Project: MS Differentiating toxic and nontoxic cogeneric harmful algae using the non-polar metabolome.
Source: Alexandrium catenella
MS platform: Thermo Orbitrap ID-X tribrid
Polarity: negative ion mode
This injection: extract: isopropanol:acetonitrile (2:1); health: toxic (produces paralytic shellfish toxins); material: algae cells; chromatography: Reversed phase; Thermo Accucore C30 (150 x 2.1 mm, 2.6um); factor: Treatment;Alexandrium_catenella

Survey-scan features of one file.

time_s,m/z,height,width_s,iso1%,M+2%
114,687.176,3.1e5,6,-,-
114,687.185,2.3e5,7,-,-
114,408.991,8.5e4,38,-,-
115,609.328,5.5e5,4,32,-
115,629.225,1.6e5,5,42,-
115,1263.360,1.5e5,4,114,48
115,828.567,1.3e5,3,-,-
115,313.239,1.2e5,9,-,-
115,875.444,1.1e5,17,-,-
115,891.457,9.6e4,6,-,-
115,1053.510,1.7e5,7,62,-
115,699.357,1.5e5,4,-,-
115,863.426,9.0e4,7,-,-
116,737.172,2.5e5,5,43,-
116,963.386,1.7e5,3,60,-
116,581.299,1.3e5,4,-,-
116,638.321,9.4e4,5,-,-
116,156.981,8.5e4,10,-,-
116,672.185,2.6e5,6,22,-
116,483.274,2.6e5,5,24,-
116,159.975,2.3e5,9,-,-
116,455.244,1.2e5,4,-,-
116,1293.371,1.0e5,3,72,-
116,747.409,9.9e4,6,-,-
116,659.155,9.5e4,4,-,-
116,397.238,9.0e4,4,-,-
116,783.162,8.4e4,3,-,-
117,264.161,3.0e5,8,-,-
117,383.223,1.8e5,3,-,-
117,170.833,1.8e5,3,-,-
117,407.187,1.7e5,5,-,-
117,168.836,1.5e5,2,-,-
117,200.859,1.3e5,3,-,-
117,441.138,1.2e5,3,-,-
117,172.830,1.2e5,3,-,-
117,204.989,1.1e5,22,-,-
117,449.007,9.0e4,12,-,-
117,1050.536,8.5e4,10,-,-
117,536.345,4.8e5,4,27,-
117,392.085,2.8e5,3,-,-
117,897.372,2.4e5,2,67,-
117,418.109,1.5e5,2,-,-
117,374.112,1.0e5,2,-,-
117,353.215,8.8e4,7,-,-
118,402.114,3.1e5,4,19,-
118,593.359,9.2e4,2,-,-
118,1158.551,2.0e5,3,63,-
118,425.327,1.6e5,6,45,-
118,969.556,1.2e5,3,-,-
118,229.196,9.9e4,6,-,-
119,828.567,3.1e5,3,58,-
119,588.375,2.5e5,4,31,-
119,664.322,1.3e5,6,-,-
119,648.344,1.2e5,6,-,-
119,474.331,9.7e4,4,-,-
119,1051.549,8.9e4,17,-,-
119,888.969,8.8e4,3,-,-
120,466.274,1.0e5,4,-,-
120,544.290,2.8e5,5,39,-
120,430.297,1.6e5,5,-,-
120,1091.720,1.6e5,4,62,-
120,369.243,1.1e5,3,-,-
120,447.064,1.1e5,7,-,-
120,659.118,1.0e5,4,-,-
120,551.034,8.7e4,52,-,-
121,1513.100,2.8e5,3,79,44
121,429.286,2.7e5,5,31,-
121,1654.089,2.0e5,3,123,60
121,1795.078,1.3e5,3,112,-
121,659.401,1.3e5,4,-,-
121,1235.216,1.2e5,3,117,-
121,1550.391,1.1e5,3,180,-
121,451.002,1.0e5,24,-,-
121,417.211,9.9e4,8,-,-
121,1305.710,3.7e5,3,95,32
121,771.396,1.3e5,4,51,-
121,255.233,1.2e5,5,-,-
121,1480.399,1.1e5,3,156,-
121,637.287,9.9e4,3,-,-
121,696.433,8.4e4,2,-,-
122,629.348,4.8e5,5,45,11
122,709.384,3.9e5,4,37,-
122,397.332,3.6e5,4,22,-
122,1306.212,2.3e5,3,153,-
122,720.400,2.0e5,4,45,-
122,354.301,1.7e5,3,-,-
122,990.532,1.5e5,4,172,-
122,299.259,1.4e5,9,-,-
122,645.343,1.0e5,3,-,-
122,718.954,8.9e4,4,-,-
122,395.244,2.7e5,3,-,-
122,333.220,2.6e5,4,-,-
122,692.459,2.3e5,3,28,-
122,887.481,1.4e5,20,51,-
122,239.060,1.3e5,3,-,-
122,717.422,1.2e5,3,-,-
122,213.015,1.1e5,5,-,-
122,618.385,9.9e4,5,-,-
122,719.361,8.5e4,7,-,-
123,705.242,2.2e5,3,42,-
123,689.246,1.8e5,3,35,-
123,1007.522,1.7e5,6,-,-
123,413.270,1.2e5,6,-,-
123,493.070,1.0e5,7,-,-
123,883.452,9.8e4,3,-,-
123,580.339,1.9e5,3,46,-
123,465.018,8.5e4,73,-,-
124,257.213,2.4e5,6,-,-
124,339.290,2.0e5,4,-,-
124,1128.541,1.1e5,2,97,-
124,863.483,1.1e5,4,52,-
124,773.414,1.1e5,4,-,-
124,1174.547,9.4e4,2,-,-
125,401.254,1.5e5,6,-,-
125,1315.536,1.4e5,4,85,67
125,889.442,1.3e5,3,42,-
125,725.396,1.1e5,2,-,-
125,1103.639,9.7e4,3,67,-
125,697.048,8.3e4,5,-,-
125,665.325,5.0e5,4,39,31
125,1269.530,4.9e5,6,94,50
125,1083.490,1.8e5,3,69,-
125,743.341,1.7e5,6,51,-
125,381.247,1.5e5,4,-,-
125,670.417,1.5e5,4,-,-
125,963.496,1.1e5,3,-,-
125,692.344,1.0e5,4,-,-
125,657.385,9.1e4,4,-,-
126,939.383,3.3e5,3,73,-
126,756.490,2.6e5,5,41,-
126,1114.467,2.4e5,2,-,-
126,1113.464,2.1e5,3,-,-
126,699.357,1.8e5,4,-,-
126,259.002,1.7e5,19,-,-
126,790.511,1.2e5,3,-,-
126,684.171,1.1e5,4,-,-
126,440.998,8.8e4,4,-,-
126,325.184,8.4e4,6,-,-
126,375.236,5.1e5,3,25,-
126,642.174,4.2e5,3,-,-
126,401.235,3.9e5,3,21,-
126,1279.355,3.9e5,3,108,58
126,610.473,3.6e5,3,-,-
126,859.451,3.3e5,4,52,29
126,707.161,3.1e5,4,47,-
126,531.319,2.8e5,4,36,-
126,699.194,2.7e5,8,54,-
126,458.162,2.3e5,3,-,-
126,847.452,1.5e5,3,50,-
126,675.150,1.4e5,3,-,-
126,323.013,1.3e5,25,-,-
126,421.239,1.2e5,3,-,-
126,911.504,1.2e5,7,60,-
126,1053.510,1.1e5,4,80,-
126,523.259,1.1e5,3,-,-
126,1566.967,8.9e4,8,-,-
127,557.336,4.5e5,3,28,-
127,601.362,3.2e5,3,32,-
127,423.291,3.1e5,7,-,-
127,401.164,2.7e5,3,-,-
127,168.836,1.9e5,7,-,-
127,879.479,1.6e5,11,53,-
127,374.239,1.5e5,3,-,-
127,455.014,1.3e5,21,-,-
127,841.438,1.3e5,6,56,-
127,483.009,9.5e4,18,-,-
127,775.432,9.5e4,6,-,-
127,400.239,9.2e4,4,-,-
127,368.999,9.1e4,28,-,-
127,583.038,8.8e4,17,-,-
127,627.028,8.6e4,4,-,-
127,159.975,3.1e5,7,-,-
127,791.426,2.4e5,4,48,-
127,172.830,2.0e5,6,-,-
127,645.389,1.6e5,4,-,-
127,200.859,1.6e5,5,-,-
127,410.236,1.0e5,2,-,-
127,733.441,9.7e4,2,-,-
127,569.022,9.4e4,26,-,-
127,195.811,9.2e4,5,-,-
127,283.001,8.6e4,17,-,-
127,401.005,8.5e4,23,-,-
128,684.433,4.9e5,4,33,-
128,662.346,4.0e5,4,38,-
128,437.247,3.6e5,4,34,-
128,639.387,1.7e5,4,-,-
128,689.415,1.3e5,3,-,-
128,938.996,1.0e5,3,-,-
128,455.317,9.7e4,3,-,-
128,991.518,9.6e4,2,-,-
128,719.257,5.0e5,3,41,-
128,711.501,4.3e5,3,50,-
128,987.496,3.2e5,3,43,-
128,669.184,2.5e5,4,35,-
128,749.425,2.0e5,3,48,-
128,691.427,1.7e5,3,-,-
128,854.543,1.6e5,3,67,-
128,401.270,1.2e5,3,-,-
128,501.196,1.1e5,3,-,-
128,424.294,1.1e5,7,-,-
